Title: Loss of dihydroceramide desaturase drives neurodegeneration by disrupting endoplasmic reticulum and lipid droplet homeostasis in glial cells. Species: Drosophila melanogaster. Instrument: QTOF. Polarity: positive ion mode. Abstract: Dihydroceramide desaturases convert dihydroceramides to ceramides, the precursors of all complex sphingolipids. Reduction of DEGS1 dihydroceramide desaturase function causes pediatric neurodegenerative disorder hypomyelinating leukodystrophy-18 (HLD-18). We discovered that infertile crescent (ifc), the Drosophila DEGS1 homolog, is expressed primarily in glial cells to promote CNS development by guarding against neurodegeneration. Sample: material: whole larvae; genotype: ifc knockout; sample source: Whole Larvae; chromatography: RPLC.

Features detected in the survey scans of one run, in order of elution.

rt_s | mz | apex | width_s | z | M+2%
35 | 930.774 | 9.6e3 | 1 | 1 | -
35 | 935.732 | 9.3e3 | 1 | 1 | 77
35 | 904.758 | 8.8e3 | 1 | 1 | -
35 | 960.751 | 7.4e3 | 1 | - | -
35 | 909.714 | 7.2e3 | 1 | 1 | -
35 | 958.737 | 6.7e3 | 1 | 1 | -
35 | 965.702 | 6.7e3 | 1 | 1 | -
35 | 946.771 | 6.5e3 | 2 | 1 | -
35 | 949.707 | 6.4e3 | 1 | 1 | -
35 | 951.720 | 6.4e3 | 1 | 1 | 79
35 | 933.717 | 6.1e3 | 1 | 1 | -
35 | 906.770 | 6.1e3 | 1 | 1 | -
35 | 944.755 | 5.9e3 | 1 | 1 | -
35 | 911.727 | 5.9e3 | 1 | 1 | -
35 | 963.688 | 5.5e3 | 1 | 1 | -
35 | 925.705 | 5.5e3 | 1 | - | -
35 | 928.753 | 5.4e3 | 1 | 1 | -
35 | 902.814 | 5.4e3 | 2 | 1 | 56
35 | 962.761 | 5.1e3 | 1 | 1 | -
35 | 921.747 | 4.9e3 | 1 | 1 | 77
35 | 967.714 | 4.7e3 | 1 | - | -
35 | 916.792 | 4.6e3 | 1 | 1 | -
35 | 932.718 | 4.4e3 | 1 | - | -
35 | 939.752 | 4.3e3 | 1 | - | -
35 | 918.737 | 4.3e3 | 1 | - | -
35 | 939.688 | 4.3e3 | 1 | - | -
35 | 876.796 | 4.0e3 | 2 | 1 | -
35 | 937.676 | 4.0e3 | 2 | - | -
35 | 919.738 | 4.0e3 | 1 | - | -
35 | 920.748 | 3.9e3 | 1 | - | -
35 | 927.723 | 3.8e3 | 1 | - | -
35 | 918.807 | 3.7e3 | 1 | 1 | -
35 | 979.678 | 3.6e3 | 1 | - | -
35 | 942.732 | 3.6e3 | 2 | - | -
35 | 897.742 | 3.6e3 | 2 | 1 | -
35 | 981.688 | 3.5e3 | 1 | 1 | -
35 | 926.722 | 3.5e3 | 1 | - | -
35 | 974.732 | 3.5e3 | 1 | 1 | -
35 | 923.692 | 3.5e3 | 2 | - | -
35 | 902.740 | 3.4e3 | 1 | 1 | -
35 | 155.107 | 3.3e3 | 2 | - | -
35 | 941.702 | 3.2e3 | 1 | - | -
35 | 907.701 | 3.1e3 | 1 | 1 | -
35 | 890.771 | 3.1e3 | 2 | 1 | -
35 | 969.730 | 3.0e3 | 1 | - | -
35 | 976.743 | 3.0e3 | 1 | - | -
35 | 827.595 | 2.8e3 | 1 | - | -
35 | 947.696 | 2.8e3 | 1 | 1 | -
35 | 841.580 | 2.7e3 | 1 | - | -
35 | 874.781 | 2.6e3 | 2 | - | -
35 | 988.852 | 2.6e3 | 2 | 1 | 73
35 | 896.737 | 2.6e3 | 1 | - | -
35 | 822.641 | 2.6e3 | 2 | 1 | -
35 | 983.712 | 2.6e3 | 1 | - | -
35 | 879.740 | 2.5e3 | 2 | - | -
35 | 284.332 | 2.4e3 | 1 | - | -
35 | 787.598 | 2.4e3 | 1 | - | -
35 | 312.363 | 2.4e3 | 2 | - | -
35 | 1014.862 | 2.4e3 | 2 | 1 | -
35 | 914.758 | 2.4e3 | 1 | - | -
35 | 917.721 | 2.3e3 | 1 | - | -
35 | 959.801 | 2.3e3 | 1 | - | -
35 | 808.655 | 2.3e3 | 1 | - | -
35 | 893.719 | 2.2e3 | 1 | 1 | -
35 | 837.627 | 2.2e3 | 1 | 1 | -
35 | 883.695 | 2.2e3 | 2 | - | -
35 | 978.754 | 2.1e3 | 1 | - | -
35 | 990.729 | 2.0e3 | 2 | - | -
35 | 818.610 | 2.0e3 | 1 | - | -
35 | 843.589 | 2.0e3 | 1 | - | -
35 | 925.775 | 2.0e3 | 1 | - | -
35 | 880.732 | 2.0e3 | 2 | - | -
35 | 888.751 | 1.9e3 | 2 | - | -
35 | 885.707 | 1.9e3 | 1 | 1 | -
35 | 829.600 | 1.9e3 | 1 | 1 | -
35 | 881.755 | 1.8e3 | 2 | - | -
35 | 1044.839 | 1.7e3 | 2 | - | -
35 | 997.693 | 1.7e3 | 1 | - | -
35 | 766.648 | 1.6e3 | 2 | - | -
35 | 790.642 | 1.6e3 | 2 | - | -
35 | 871.734 | 1.5e3 | 2 | - | -
35 | 842.594 | 1.5e3 | 1 | - | -
35 | 1042.824 | 1.4e3 | 1 | - | -
35 | 869.715 | 1.4e3 | 1 | - | -
35 | 519.477 | 1.4e3 | 2 | - | -
35 | 764.641 | 1.4e3 | 1 | - | -
35 | 771.606 | 1.4e3 | 2 | - | -
35 | 521.492 | 1.4e3 | 2 | - | -
36 | 229.097 | 5.3e3 | 5 | - | -
36 | 242.917 | 3.1e3 | 20 | - | -
36 | 242.119 | 2.7e3 | 6 | - | -
36 | 156.077 | 2.6e3 | 11 | - | -
36 | 175.119 | 2.2e3 | 2 | - | -
36 | 200.071 | 2.1e3 | 4 | - | -
36 | 110.070 | 2.0e3 | 5 | - | -
36 | 140.034 | 1.9e3 | 3 | - | -
36 | 456.830 | 1.4e3 | 25 | - | -
37 | 418.880 | 3.8e3 | 38 | - | -
37 | 202.925 | 1.4e3 | 21 | - | -
37 | 136.112 | 1.4e3 | 27 | - | -
37 | 304.300 | 1.4e3 | 28 | - | -
37 | 85.101 | 8.7e3 | 30 | - | -
37 | 228.089 | 3.6e3 | 8 | - | -
38 | 104.135 | 5.9e3 | 34 | - | -
38 | 138.091 | 1.8e3 | 27 | - | -
38 | 220.935 | 5.7e3 | 39 | - | -
38 | 440.862 | 2.2e3 | 29 | - | -
39 | 108.045 | 2.0e3 | 10 | - | -
43 | 968.752 | 1.7e3 | 27 | - | -
43 | 97.076 | 2.6e3 | 33 | - | -
43 | 114.091 | 2.2e3 | 30 | - | -
44 | 111.091 | 1.7e3 | 26 | - | -
45 | 1100.754 | 1.5e3 | 25 | - | -
45 | 125.107 | 2.6e3 | 30 | - | -
46 | 343.258 | 2.3e3 | 22 | - | -
46 | 139.123 | 1.8e3 | 27 | - | -
46 | 770.807 | 3.0e3 | 32 | - | -
46 | 616.825 | 1.9e3 | 29 | - | -
46 | 263.082 | 1.5e3 | 24 | - | -
47 | 594.844 | 3.3e3 | 32 | - | -
47 | 504.353 | 2.1e3 | 28 | - | -
47 | 123.090 | 1.9e3 | 30 | - | -
48 | 748.826 | 3.5e3 | 37 | - | -
48 | 397.379 | 2.4e3 | 27 | - | -
49 | 127.073 | 5.1e3 | 28 | - | -
49 | 155.129 | 4.5e3 | 33 | - | -
49 | 135.084 | 2.4e3 | 29 | - | -
49 | 100.112 | 5.1e3 | 46 | 1 | -
49 | 83.911 | 4.5e3 | 44 | - | -
49 | 214.919 | 2.5e3 | 32 | - | -
50 | 370.261 | 1.7e3 | 23 | - | -
50 | 354.245 | 1.7e3 | 24 | - | -
50 | 112.087 | 1.4e3 | 26 | - | -
51 | 105.954 | 7.8e3 | 30 | - | -
51 | 396.899 | 5.4e3 | 39 | - | -
51 | 726.844 | 2.6e3 | 30 | - | -
52 | 142.118 | 2.3e3 | 30 | - | -
52 | 434.847 | 1.8e3 | 30 | - | -
52 | 550.880 | 6.6e3 | 38 | - | -
52 | 341.226 | 1.6e3 | 24 | - | -
53 | 439.213 | 3.6e3 | 24 | - | -
53 | 437.098 | 1.7e3 | 18 | 1 | -
53 | 266.244 | 2.9e3 | 24 | - | -
53 | 528.899 | 2.7e3 | 36 | - | -
53 | 153.139 | 1.9e3 | 27 | - | -
54 | 144.982 | 2.8e3 | 28 | - | -
54 | 381.241 | 2.5e3 | 23 | - | -
54 | 368.261 | 2.4e3 | 23 | - | -
54 | 588.829 | 2.1e3 | 30 | - | -
54 | 136.062 | 2.0e3 | 26 | - | -
54 | 57.070 | 1.8e3 | 13 | - | -
54 | 131.962 | 1.7e3 | 27 | - | -
55 | 390.883 | 2.7e3 | 29 | - | -
55 | 332.331 | 1.9e3 | 29 | - | -
55 | 60.081 | 6.8e3 | 34 | - | -
55 | 85.076 | 2.9e3 | 32 | - | -
55 | 329.242 | 1.5e3 | 21 | - | -
56 | 241.222 | 2.5e3 | 26 | - | -
56 | 412.865 | 2.6e3 | 34 | - | -
56 | 792.789 | 1.9e3 | 29 | - | -
56 | 90.935 | 1.6e3 | 25 | - | -
56 | 125.986 | 1.4e3 | 5 | - | -
57 | 369.257 | 8.2e3 | 23 | - | -
57 | 239.225 | 6.7e3 | 25 | - | -
57 | 786.774 | 1.6e3 | 28 | - | -
58 | 453.229 | 4.8e3 | 24 | - | -
58 | 610.811 | 2.1e3 | 28 | - | -
59 | 355.242 | 5.6e3 | 24 | - | -
59 | 395.257 | 3.3e3 | 23 | - | -
59 | 225.209 | 2.7e3 | 26 | - | -
59 | 1122.734 | 1.7e3 | 27 | - | -
59 | 572.862 | 5.7e3 | 37 | - | -
59 | 84.960 | 4.2e3 | 44 | - | -
60 | 122.096 | 1.9e3 | 31 | - | -
60 | 880.213 | 1.5e3 | 4 | - | -
60 | 113.080 | 1.4e3 | 3 | - | -
60 | 566.847 | 1.7e3 | 26 | - | -
60 | 131.163 | 1.5e3 | 13 | - | -
61 | 1297.842 | 2.0e3 | 4 | - | -
61 | 1190.104 | 1.5e3 | 4 | - | -
62 | 374.917 | 6.6e3 | 38 | - | -
62 | 1188.027 | 2.6e3 | 7 | - | -
62 | 85.910 | 1.9e3 | 8 | - | -
62 | 1540.230 | 1.8e3 | 2 | - | -
62 | 1135.254 | 1.6e3 | 4 | - | -
62 | 986.439 | 1.5e3 | 2 | - | -
62 | 1053.831 | 7.2e3 | 6 | 1 | -
62 | 1055.119 | 6.2e3 | 6 | - | -
62 | 1136.051 | 5.1e3 | 7 | - | -
62 | 922.165 | 4.8e3 | 7 | - | -
62 | 985.909 | 3.4e3 | 4 | - | -
62 | 985.043 | 3.2e3 | 6 | - | -
62 | 1053.334 | 2.9e3 | 6 | - | -
62 | 985.108 | 2.9e3 | 6 | - | -
62 | 1134.969 | 2.8e3 | 5 | - | -
62 | 1298.025 | 2.6e3 | 6 | - | -
62 | 1056.765 | 2.4e3 | 3 | - | -
62 | 1297.934 | 2.2e3 | 5 | - | -
62 | 922.415 | 2.1e3 | 5 | - | -
62 | 764.793 | 1.8e3 | 28 | - | -
